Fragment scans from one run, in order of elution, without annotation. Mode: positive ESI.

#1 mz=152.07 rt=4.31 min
[96.057 6.99]|[107.960 16.22]|[108.944 14.54]|[109.944 59.18]|[121.956 10.46]|
[124.013 28.64]|[133.929 85.89]|[134.971 100.00]

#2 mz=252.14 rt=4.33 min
[149.025 10.23]|[162.994 4.74]|[164.969 4.26]|[190.073 4.69]|[192.061 5.75]|
[206.070 26.71]|[208.044 9.12]|[216.018 5.83]|[220.030 6.70]|[224.045 12.23]|
[234.009 100.00]|[235.013 37.99]

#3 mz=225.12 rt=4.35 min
[139.952 5.20]|[151.030 4.91]|[165.052 6.76]|[179.012 10.94]|[179.943 5.69]|
[180.988 12.95]|[182.922 6.11]|[188.951 4.85]|[192.912 11.94]|[196.918 9.02]|
[206.950 100.00]|[207.943 15.59]|[209.141 4.06]

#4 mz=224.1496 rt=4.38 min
[134.004 16.43]|[134.892 32.76]|[143.983 4.29]|[151.986 4.19]|[161.937 20.26]|
[165.917 7.46]|[169.923 21.81]|[179.948 12.15]|[180.946 19.37]|[181.909 4.69]|
[183.995 21.39]|[193.919 10.93]|[198.043 9.29]|[207.944 100.00]|[208.956 28.86]

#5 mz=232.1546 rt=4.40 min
[145.936 6.28]|[148.038 6.24]|[174.032 4.73]|[174.943 7.87]|[176.003 4.04]|
[187.970 16.10]|[190.052 5.80]|[190.844 4.41]|[191.941 5.61]|[199.019 6.26]|
[206.038 18.19]|[215.921 100.00]|[216.872 53.61]

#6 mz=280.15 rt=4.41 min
[120.905 18.27]|[148.917 100.00]|[262.040 18.43]|[262.953 4.46]

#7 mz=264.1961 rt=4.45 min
[88.043 4.56]|[118.949 50.15]|[135.040 5.67]|[143.945 27.05]|[164.048 5.45]|
[174.865 15.66]|[177.921 5.36]|[188.066 5.73]|[203.991 7.42]|[217.992 17.91]|
[219.948 11.82]|[221.968 9.64]|[225.984 10.18]|[227.904 12.68]|[232.048 6.55]|
[235.947 9.78]|[245.956 100.00]|[246.949 21.59]

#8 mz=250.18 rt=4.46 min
[118.969 37.04]|[130.030 6.96]|[132.030 6.82]|[149.960 12.68]|[164.073 4.04]|
[165.065 5.10]|[190.002 9.53]|[203.932 26.17]|[205.968 6.93]|[206.913 4.22]|
[208.068 10.63]|[214.029 4.95]|[218.113 6.90]|[222.092 12.38]|[231.986 100.00]|
[232.916 11.52]

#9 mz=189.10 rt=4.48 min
[118.025 6.93]|[118.898 4.88]|[120.010 8.74]|[126.867 5.36]|[128.957 5.34]|
[130.028 11.08]|[130.924 37.92]|[132.036 7.89]|[133.019 16.22]|[143.941 27.15]|
[144.906 9.41]|[145.902 51.90]|[146.906 32.62]|[156.975 13.68]|[160.970 55.22]|
[170.951 100.00]|[172.043 22.73]|[174.003 21.88]

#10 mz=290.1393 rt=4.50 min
[150.930 4.10]|[167.999 82.96]|[168.922 100.00]|[245.008 6.29]|[247.058 5.58]|
[272.982 51.42]|[274.044 6.26]

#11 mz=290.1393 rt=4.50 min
[105.033 9.35]|[124.112 4.49]|[168.102 81.05]|[169.105 100.00]|[273.133 8.96]

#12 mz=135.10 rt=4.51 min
[66.954 4.57]|[73.032 7.25]|[79.068 19.43]|[88.969 6.05]|[92.900 100.00]|
[107.035 60.84]|[117.040 30.57]

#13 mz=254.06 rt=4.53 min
[145.873 16.52]|[146.909 58.74]|[148.012 17.79]|[155.815 100.00]|[159.983 15.23]|
[187.940 97.27]|[189.919 35.74]|[193.893 35.23]|[198.001 13.11]|[207.977 10.90]|
[210.981 6.24]|[211.982 5.25]|[217.997 5.95]|[221.901 7.09]|[226.099 8.93]|
[235.928 94.78]|[236.889 40.14]|[239.031 6.47]

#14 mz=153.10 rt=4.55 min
[70.883 4.43]|[81.007 7.13]|[92.927 19.87]|[94.923 6.11]|[97.010 4.44]|
[106.853 5.27]|[110.963 12.94]|[124.920 42.16]|[134.997 83.45]|[135.950 100.00]|
[137.998 6.15]

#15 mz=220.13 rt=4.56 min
[72.019 4.66]|[83.904 35.08]|[132.897 75.78]|[134.976 6.72]|[160.061 5.81]|
[162.010 4.55]|[164.022 10.88]|[173.876 16.26]|[176.077 14.61]|[176.993 4.38]|
[178.059 14.90]|[188.105 5.14]|[191.941 15.39]|[201.877 100.00]|[203.053 25.56]

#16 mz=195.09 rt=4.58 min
[134.973 29.93]|[138.000 59.13]|[148.923 45.26]|[149.981 4.10]|[150.951 6.02]|
[152.997 13.04]|[162.978 13.77]|[165.085 5.80]|[166.997 23.75]|[176.922 100.00]|
[178.042 9.32]

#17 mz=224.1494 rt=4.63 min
[166.056 7.94]|[170.013 20.41]|[179.932 20.46]|[183.959 21.52]|[194.028 4.96]|
[196.897 4.53]|[197.991 9.33]|[207.942 100.00]|[208.913 20.30]|[211.032 15.22]

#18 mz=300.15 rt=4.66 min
[164.940 45.09]|[210.021 4.21]|[239.990 13.77]|[242.048 4.57]|[250.017 5.41]|
[254.049 13.88]|[255.007 9.94]|[256.111 7.33]|[263.974 4.74]|[264.893 8.80]|
[267.868 12.79]|[272.023 5.63]|[282.030 100.00]|[282.964 30.42]|[285.110 5.13]

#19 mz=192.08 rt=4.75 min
[91.949 13.27]|[115.974 4.07]|[117.841 5.17]|[119.881 55.22]|[121.886 6.83]|
[145.854 41.16]|[149.958 8.36]|[155.937 10.82]|[160.055 5.39]|[164.009 21.50]|
[173.955 100.00]|[174.893 27.03]

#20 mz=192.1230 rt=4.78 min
[92.934 4.79]|[103.015 8.98]|[116.911 12.26]|[119.967 9.52]|[123.107 4.69]|
[132.960 14.93]|[135.058 5.27]|[136.994 5.08]|[147.036 21.01]|[148.994 7.86]|
[150.903 20.04]|[160.996 28.52]|[164.918 46.63]|[174.874 100.00]|[175.993 50.98]|
[177.952 4.90]

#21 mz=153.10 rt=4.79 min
[92.961 9.81]|[107.117 11.03]|[109.035 17.44]|[110.987 13.76]|[121.021 8.34]|
[124.947 100.00]|[134.954 47.05]|[136.038 8.18]

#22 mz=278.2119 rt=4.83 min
[91.017 21.46]|[118.967 23.73]|[157.909 18.90]|[185.937 69.53]|[188.152 4.61]|
[189.011 4.07]|[210.012 10.81]|[217.973 12.57]|[232.031 23.01]|[233.000 7.32]|
[234.034 7.08]|[235.935 5.94]|[241.961 9.86]|[245.874 9.36]|[250.031 10.28]|
[260.018 100.00]|[261.002 15.42]

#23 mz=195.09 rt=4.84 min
[91.126 6.11]|[123.101 4.14]|[133.032 8.24]|[135.059 8.12]|[137.952 49.95]|
[148.852 25.73]|[152.963 12.07]|[162.978 12.61]|[164.931 4.76]|[166.970 13.51]|
[176.925 100.00]|[177.930 5.22]|[179.841 21.30]

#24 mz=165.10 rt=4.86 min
[71.977 28.59]|[94.982 4.85]|[122.917 16.22]|[136.994 18.10]|[146.949 100.00]|
[148.073 4.82]

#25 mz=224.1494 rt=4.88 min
[152.045 6.40]|[165.925 5.16]|[166.963 7.37]|[169.970 25.20]|[179.970 12.38]|
[182.022 5.94]|[183.977 22.00]|[193.950 8.39]|[196.965 5.05]|[197.976 13.26]|
[207.945 100.00]|[208.955 24.43]|[211.021 48.56]

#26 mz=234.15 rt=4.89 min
[83.912 60.60]|[88.012 4.04]|[147.991 5.70]|[170.006 5.37]|[173.960 6.40]|
[174.935 8.90]|[175.975 5.52]|[187.955 21.70]|[190.020 4.14]|[191.943 5.55]|
[198.974 4.82]|[204.098 4.31]|[205.993 20.48]|[216.019 83.20]|[216.975 100.00]

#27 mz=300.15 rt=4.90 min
[210.950 9.18]|[218.969 4.64]|[238.991 5.05]|[239.987 6.76]|[254.093 14.17]|
[255.081 4.53]|[256.114 13.82]|[257.059 4.14]|[258.069 4.39]|[264.034 7.73]|
[265.043 7.31]|[268.079 6.92]|[272.031 10.17]|[281.961 100.00]|[282.920 32.76]|
[285.041 6.16]

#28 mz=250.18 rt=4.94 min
[97.958 12.05]|[119.928 17.44]|[163.891 4.37]|[164.841 10.15]|[190.056 8.84]|
[203.995 32.86]|[205.044 4.62]|[207.870 12.15]|[214.114 4.27]|[218.038 4.30]|
[221.995 11.57]|[232.021 100.00]|[232.940 9.97]

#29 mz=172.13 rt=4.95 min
[88.995 5.34]|[127.848 6.68]|[130.010 46.90]|[139.856 30.93]|[153.919 28.34]|
[154.958 100.00]

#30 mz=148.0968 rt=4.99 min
[67.036 8.98]|[72.980 21.02]|[73.954 10.33]|[81.917 5.76]|[95.003 14.93]|
[104.025 11.53]|[104.916 98.44]|[106.000 5.44]|[106.977 39.55]|[107.950 21.78]|
[108.963 20.10]|[117.114 9.84]|[117.954 7.50]|[121.873 71.48]|[123.166 6.98]|
[131.995 100.00]|[132.946 61.96]|[134.992 30.96]

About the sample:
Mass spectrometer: LTQ Orbitrap XL
Study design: Non-target screening of polar organic contaminants in Swiss wastewater effluent using high resolution MS/MS.
Preparation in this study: LC-HRMS/MS on LTQ Orbitrap XL, positive electrospray ionization mode.
Method: positive mode, LTQ Orbitrap XL
Material: wastewater effluent
Dataset: Characterising Swiss Wastewater with HR-MS/MS 2014
Tags: Wastewater effluent
MassIVE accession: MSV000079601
